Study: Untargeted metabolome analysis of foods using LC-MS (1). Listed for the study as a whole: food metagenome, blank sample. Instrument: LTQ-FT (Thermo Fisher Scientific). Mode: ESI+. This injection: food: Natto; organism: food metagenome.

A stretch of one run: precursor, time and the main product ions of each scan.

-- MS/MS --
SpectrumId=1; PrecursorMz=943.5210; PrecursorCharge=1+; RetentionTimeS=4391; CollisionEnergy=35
480.4438|590
487.4977|440
675.6410|393
758.2003|399
765.9282|999
879.4235|953
927.4373|593

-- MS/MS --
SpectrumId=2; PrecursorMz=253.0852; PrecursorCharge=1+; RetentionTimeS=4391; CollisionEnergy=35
128.8971|102
151.0448|999
167.0978|90
179.2326|31
185.1595|62
194.0178|32
207.1832|36
210.2312|21
225.0800|44
238.0218|220

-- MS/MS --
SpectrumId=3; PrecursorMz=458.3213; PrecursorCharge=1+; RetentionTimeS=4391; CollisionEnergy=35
315.3066|247
341.3664|632
342.3239|191
412.2795|280
413.3181|119
440.2848|999
441.2917|419

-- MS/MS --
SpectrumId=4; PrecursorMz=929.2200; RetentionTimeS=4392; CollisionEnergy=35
580.7544|362
680.4417|362
781.0557|932
798.5447|466
803.3702|488
836.3057|400
860.2634|526
876.2288|597
877.8572|999
898.3738|476

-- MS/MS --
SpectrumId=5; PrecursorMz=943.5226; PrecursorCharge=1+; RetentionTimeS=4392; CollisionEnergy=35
539.5167|272
612.8788|303
797.3000|999
829.8352|318
839.7529|316
882.5036|532
899.5448|342
907.5060|266
915.9208|362
924.7781|673

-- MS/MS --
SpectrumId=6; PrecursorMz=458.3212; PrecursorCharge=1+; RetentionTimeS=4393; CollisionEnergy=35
315.3451|229
341.3199|595
342.2995|158
412.2774|241
413.3532|95
440.3119|999
441.2899|319

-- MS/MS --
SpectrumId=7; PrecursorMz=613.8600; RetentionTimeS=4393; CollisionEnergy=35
342.1561|316
352.2604|346
370.1299|593
483.3613|689
548.0051|267
585.3460|299
595.4119|999
596.4510|572
597.4741|227
604.6276|213

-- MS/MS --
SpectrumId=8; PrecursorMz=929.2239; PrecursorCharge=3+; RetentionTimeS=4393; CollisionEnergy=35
1180.2020|136
1926.9508|999
1929.0978|195
1962.4418|132
1969.8215|147
1974.7587|136
1978.8212|220
1984.6024|545
1988.2267|307
1998.5948|112

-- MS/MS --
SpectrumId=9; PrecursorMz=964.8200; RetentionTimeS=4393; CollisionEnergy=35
496.3126|601
507.3181|406
521.3616|999
656.3820|502
821.5538|557
846.5998|489
849.6622|697
852.9189|694
898.6389|562
946.9919|973

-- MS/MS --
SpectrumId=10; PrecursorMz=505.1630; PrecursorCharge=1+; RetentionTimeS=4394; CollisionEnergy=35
253.1664|999

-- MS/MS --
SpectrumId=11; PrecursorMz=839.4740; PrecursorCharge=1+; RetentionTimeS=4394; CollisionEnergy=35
423.4133|99
441.4135|62
599.4319|64
659.3434|999
680.3860|68
757.7822|58
793.4436|83
802.8554|79
820.6880|103
821.5133|58

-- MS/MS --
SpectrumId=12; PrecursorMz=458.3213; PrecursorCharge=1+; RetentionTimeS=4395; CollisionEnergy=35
315.3146|268
316.2800|154
341.2961|722
342.3555|488
395.3634|24
412.2841|267
413.2895|347
440.3340|999
441.3249|879

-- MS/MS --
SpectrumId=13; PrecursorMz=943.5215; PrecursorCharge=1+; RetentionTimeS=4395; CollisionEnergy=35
405.2345|520
462.3865|999
596.0759|390
786.1583|718
802.4952|636
813.3613|613
851.0363|989
856.2621|607
921.1710|667
925.3465|385

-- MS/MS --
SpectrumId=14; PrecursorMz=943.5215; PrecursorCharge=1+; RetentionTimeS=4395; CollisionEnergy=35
396.3488|430
715.2101|558
761.5127|787
798.1659|595
810.7005|775
831.8762|551
856.2502|511
872.7613|999
877.8380|498
927.4271|688

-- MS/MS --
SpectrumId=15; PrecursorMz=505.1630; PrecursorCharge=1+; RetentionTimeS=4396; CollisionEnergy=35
253.1024|999

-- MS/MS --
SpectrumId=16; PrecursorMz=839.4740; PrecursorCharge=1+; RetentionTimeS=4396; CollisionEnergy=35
363.2676|73
423.6517|78
463.9401|50
599.2095|112
653.0835|65
659.4788|999
734.5870|59
821.0663|280
821.8391|118
822.8571|57

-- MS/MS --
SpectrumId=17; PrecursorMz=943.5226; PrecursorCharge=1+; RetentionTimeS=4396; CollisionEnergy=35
463.4084|502
663.3787|458
735.8210|761
799.5936|526
804.6953|421
806.5532|345
836.2218|509
876.7526|574
922.0247|411
924.4721|999

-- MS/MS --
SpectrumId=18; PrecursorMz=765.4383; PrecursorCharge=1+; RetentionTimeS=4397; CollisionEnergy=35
439.3277|328
512.2336|402
513.3544|999
528.3070|331
597.2723|632
648.5898|294
652.6154|536
721.4771|313
744.5144|421
747.3264|493

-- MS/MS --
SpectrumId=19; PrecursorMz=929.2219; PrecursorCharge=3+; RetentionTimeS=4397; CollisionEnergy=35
1180.6890|44
1881.7385|74
1887.8788|55
1950.1770|124
1960.0583|238
1983.1023|999
1986.5370|92
1987.2014|101
1995.8505|397
1999.8855|46

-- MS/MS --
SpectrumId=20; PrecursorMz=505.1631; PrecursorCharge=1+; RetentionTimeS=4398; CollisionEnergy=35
253.1326|999

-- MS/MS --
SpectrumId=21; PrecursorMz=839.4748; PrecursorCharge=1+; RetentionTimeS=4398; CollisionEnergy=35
423.5143|46
441.5269|51
643.8206|48
659.5041|999
702.2607|41
715.5558|33
744.4847|61
767.0302|41
777.4061|80
821.2714|39

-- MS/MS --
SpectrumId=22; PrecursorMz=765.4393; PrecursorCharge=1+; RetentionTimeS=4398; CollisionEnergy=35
370.3875|301
439.4347|514
512.4012|262
513.2372|999
647.2319|441
652.4090|276
674.9891|625
732.8195|904
742.8745|471
746.8622|887

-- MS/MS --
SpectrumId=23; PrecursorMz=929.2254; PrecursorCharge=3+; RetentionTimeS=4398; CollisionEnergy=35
1180.4253|371
1208.9462|226
1873.9104|330
1928.6925|798
1930.1132|305
1956.0457|329
1967.9529|278
1987.2970|999
1996.3715|391
1999.7238|660

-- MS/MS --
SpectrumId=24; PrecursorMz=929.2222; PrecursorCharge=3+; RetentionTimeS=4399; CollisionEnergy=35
876.5311|112
1180.5310|275
1209.0183|179
1876.9187|90
1917.6522|351
1924.6794|180
1942.8641|164
1961.7590|310
1988.8153|123
1999.8661|999

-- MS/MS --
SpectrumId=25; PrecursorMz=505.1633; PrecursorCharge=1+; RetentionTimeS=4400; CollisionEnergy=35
253.0567|999
254.1531|655
257.8168|98
341.1162|66
389.2514|66
420.0947|73
447.3091|64
470.9724|207
488.0031|405
488.6719|99

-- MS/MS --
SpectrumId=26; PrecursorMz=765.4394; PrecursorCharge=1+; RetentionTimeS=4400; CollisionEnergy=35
370.2930|459
512.1466|844
513.3881|289
615.1964|294
634.4409|237
692.6923|221
728.7785|410
737.2305|220
747.6567|999
748.4930|218

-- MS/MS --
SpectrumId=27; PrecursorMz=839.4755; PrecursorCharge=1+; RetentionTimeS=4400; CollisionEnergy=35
529.5043|149
590.4990|130
659.3600|394
660.3752|999
726.6113|109
771.1370|484
780.7928|127
821.6728|112
822.4883|205
824.1798|200

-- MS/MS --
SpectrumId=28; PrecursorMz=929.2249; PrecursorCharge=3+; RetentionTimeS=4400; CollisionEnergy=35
1898.4543|102
1926.8710|129
1962.0598|460
1976.7493|165
1977.9841|999
1979.3304|235
1980.2004|174
1995.0116|158
1996.5292|240
1999.1818|237

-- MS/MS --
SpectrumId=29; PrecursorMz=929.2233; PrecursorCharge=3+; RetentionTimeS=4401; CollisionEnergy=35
1180.4688|139
1876.5032|285
1896.0533|148
1924.1588|136
1965.0295|559
1968.9469|210
1976.1156|169
1979.3431|940
1982.0343|527
1986.2543|999

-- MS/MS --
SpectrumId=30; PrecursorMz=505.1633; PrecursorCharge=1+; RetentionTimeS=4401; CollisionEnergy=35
253.0808|999
254.2533|913
336.9779|34
366.2836|77
388.3827|70
430.8795|49
452.4560|76
480.8871|99
487.2866|154
496.7472|168

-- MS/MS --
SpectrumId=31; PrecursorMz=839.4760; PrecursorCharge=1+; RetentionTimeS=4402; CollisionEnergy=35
604.5073|390
614.5396|250
616.1618|155
659.2404|278
660.1533|438
678.5521|170
699.7239|232
719.2481|360
782.5102|999
810.9949|450

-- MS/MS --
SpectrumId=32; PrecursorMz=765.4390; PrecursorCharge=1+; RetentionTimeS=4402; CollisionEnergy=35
439.3737|637
530.2380|340
598.3575|538
607.3450|418
614.4920|633
631.5438|390
635.3863|507
654.0573|510
673.8792|999
748.7315|827

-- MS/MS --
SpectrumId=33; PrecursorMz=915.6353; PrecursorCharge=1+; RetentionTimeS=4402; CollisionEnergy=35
678.4667|394
728.3706|568
741.8211|594
822.1462|400
853.6852|449
870.2131|437
878.0099|532
880.0532|778
897.5724|791
904.0298|999

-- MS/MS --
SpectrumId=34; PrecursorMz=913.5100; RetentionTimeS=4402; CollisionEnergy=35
694.7556|480
766.4643|765
770.4512|999
789.7994|688
791.8674|627
813.7228|846
823.1661|503
869.4378|552
875.0063|972
895.4824|895

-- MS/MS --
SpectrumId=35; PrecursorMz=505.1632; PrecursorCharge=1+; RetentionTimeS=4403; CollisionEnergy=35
253.1280|975
254.1779|999
273.2609|97
301.0268|122
374.9317|102
423.1336|103
466.9820|149
469.7486|124
487.5194|217
488.3949|387

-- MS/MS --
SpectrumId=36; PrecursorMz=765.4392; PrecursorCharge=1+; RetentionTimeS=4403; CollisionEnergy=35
627.6729|833
628.6833|380
648.1911|741
670.1447|477
709.6694|498
726.8163|335
733.2528|536
748.2961|999
749.1586|836
749.9553|378

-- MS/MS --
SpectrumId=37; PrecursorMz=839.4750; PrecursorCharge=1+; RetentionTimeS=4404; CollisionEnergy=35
405.8749|999
496.2490|532
612.0622|496
626.5445|631
643.3919|156
659.6066|745
660.4540|767
662.6110|546
821.7071|157
823.6497|285

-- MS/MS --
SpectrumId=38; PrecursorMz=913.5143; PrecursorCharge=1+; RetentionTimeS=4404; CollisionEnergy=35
324.9211|788
424.9709|320
434.3796|651
630.5638|355
725.6331|999
763.6690|416
800.8030|384
895.1743|512

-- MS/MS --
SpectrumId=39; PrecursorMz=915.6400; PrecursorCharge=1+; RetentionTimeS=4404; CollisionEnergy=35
504.2292|225
691.2801|327
739.5516|326
758.1009|431
771.4270|290
789.1046|491
814.5624|999
845.1109|442
897.8300|197
906.2491|554

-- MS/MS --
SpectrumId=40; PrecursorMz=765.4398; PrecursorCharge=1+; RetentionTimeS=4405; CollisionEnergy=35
483.0048|368
624.4686|626
644.2023|749
652.0666|507
653.6894|458
666.5659|999
698.7574|464
699.4082|523
701.0139|560
741.4590|715

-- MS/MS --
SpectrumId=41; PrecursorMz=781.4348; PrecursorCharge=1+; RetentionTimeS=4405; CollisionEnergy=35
260.7998|598
599.2840|473
656.8979|999
657.6317|768
658.3049|703
682.6439|397
690.5792|431
723.5187|391
744.9183|488
763.5731|530

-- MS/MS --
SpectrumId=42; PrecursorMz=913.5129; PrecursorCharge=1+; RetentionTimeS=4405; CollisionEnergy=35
630.5974|999

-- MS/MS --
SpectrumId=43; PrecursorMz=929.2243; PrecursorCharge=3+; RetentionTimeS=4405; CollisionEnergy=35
1180.2325|117
1851.6711|242
1928.0271|678
1929.1229|488
1933.4283|128
1940.2102|260
1949.5323|849
1952.5870|197
1982.7434|356
1983.7919|999

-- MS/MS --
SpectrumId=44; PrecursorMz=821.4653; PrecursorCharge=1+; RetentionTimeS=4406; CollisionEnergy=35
423.4922|746
468.9150|750
516.2443|236
671.0317|999
758.1531|299
766.3934|372
776.9544|238
789.4971|261
802.8636|264
804.6027|426

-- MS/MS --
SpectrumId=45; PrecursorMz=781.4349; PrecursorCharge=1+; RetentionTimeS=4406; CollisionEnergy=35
432.3045|457
443.4800|452
551.6456|429
618.5609|497
663.5301|939
737.5406|663
745.4981|445
762.9797|999
763.6918|694
769.1977|472

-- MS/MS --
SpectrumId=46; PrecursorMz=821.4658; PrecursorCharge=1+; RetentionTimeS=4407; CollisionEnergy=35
441.4843|746
627.2288|593
700.3355|450
708.7986|482
733.1760|394
738.5253|699
739.2687|445
767.2709|388
802.4122|858
803.6551|999

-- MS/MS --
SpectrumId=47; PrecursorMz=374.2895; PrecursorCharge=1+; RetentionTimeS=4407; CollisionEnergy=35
356.2750|999
356.9327|30

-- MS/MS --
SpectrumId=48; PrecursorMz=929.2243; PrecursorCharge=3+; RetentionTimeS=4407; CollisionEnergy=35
1911.9191|128
1940.1438|999
1949.0817|231
1950.3695|277
1960.0574|771
1970.1732|350
1971.6761|104
1982.6271|135
1994.8556|218
1995.7776|472

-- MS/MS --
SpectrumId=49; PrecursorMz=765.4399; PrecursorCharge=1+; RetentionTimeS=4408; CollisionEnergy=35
440.9548|243
562.7010|644
581.3798|364
633.4980|430
636.3304|334
661.3951|471
702.0039|422
715.5365|323
720.2530|999
749.4523|235

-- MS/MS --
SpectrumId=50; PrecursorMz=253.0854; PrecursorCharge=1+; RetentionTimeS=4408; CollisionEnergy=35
128.9468|83
129.9396|34
151.0117|999
151.9149|128
167.2177|30
169.0889|35
197.0290|121
224.9853|123
238.1488|117
238.9902|39

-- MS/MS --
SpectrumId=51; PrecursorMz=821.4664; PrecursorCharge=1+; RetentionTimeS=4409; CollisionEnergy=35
423.5132|152
469.3534|999
542.9631|147
626.7521|526
655.4642|191
706.7631|412
707.5877|185
720.3121|241
775.8057|175
803.6211|656

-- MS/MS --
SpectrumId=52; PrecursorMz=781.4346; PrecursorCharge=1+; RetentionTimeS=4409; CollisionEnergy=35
339.2526|427
499.3958|473
547.2581|305
571.0803|340
595.3336|454
616.0706|329
650.1771|740
665.4611|499
718.9593|370
763.9300|999

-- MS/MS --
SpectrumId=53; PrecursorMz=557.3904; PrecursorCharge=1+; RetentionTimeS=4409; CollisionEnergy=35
398.3530|39
426.2270|999
440.3623|29
539.4038|102

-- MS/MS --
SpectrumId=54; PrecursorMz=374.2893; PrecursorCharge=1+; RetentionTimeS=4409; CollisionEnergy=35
356.2409|999

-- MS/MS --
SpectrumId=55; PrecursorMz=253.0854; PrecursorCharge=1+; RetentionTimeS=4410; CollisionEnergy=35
106.9817|37
129.0863|204
150.9958|999
151.9888|61
167.1092|34
184.9880|40
197.0297|177
211.2095|26
225.0300|112
238.1597|316

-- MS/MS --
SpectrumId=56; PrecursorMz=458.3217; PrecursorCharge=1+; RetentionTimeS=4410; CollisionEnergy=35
315.2832|250
341.2853|657
412.3668|357
440.2612|999

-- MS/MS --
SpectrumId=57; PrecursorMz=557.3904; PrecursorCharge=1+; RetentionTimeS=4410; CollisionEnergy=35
263.3117|23
398.2173|40
426.2822|999
440.3087|22
539.4379|84

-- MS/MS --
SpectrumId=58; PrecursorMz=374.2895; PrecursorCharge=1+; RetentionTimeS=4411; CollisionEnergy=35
284.8843|26
356.3252|999

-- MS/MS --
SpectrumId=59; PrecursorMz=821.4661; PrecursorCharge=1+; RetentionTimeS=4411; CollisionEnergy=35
329.3290|551
572.6061|533
588.0460|529
591.4145|654
635.1238|999
646.2070|914
655.4794|609
671.4077|961
803.3463|727
804.4767|733

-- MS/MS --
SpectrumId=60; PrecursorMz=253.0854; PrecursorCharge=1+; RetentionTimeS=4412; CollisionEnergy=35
102.9209|66
129.1035|108
150.9902|999
152.1068|128
178.1555|20
197.2501|45
225.1162|138
235.0921|83
238.0141|262
238.9499|33
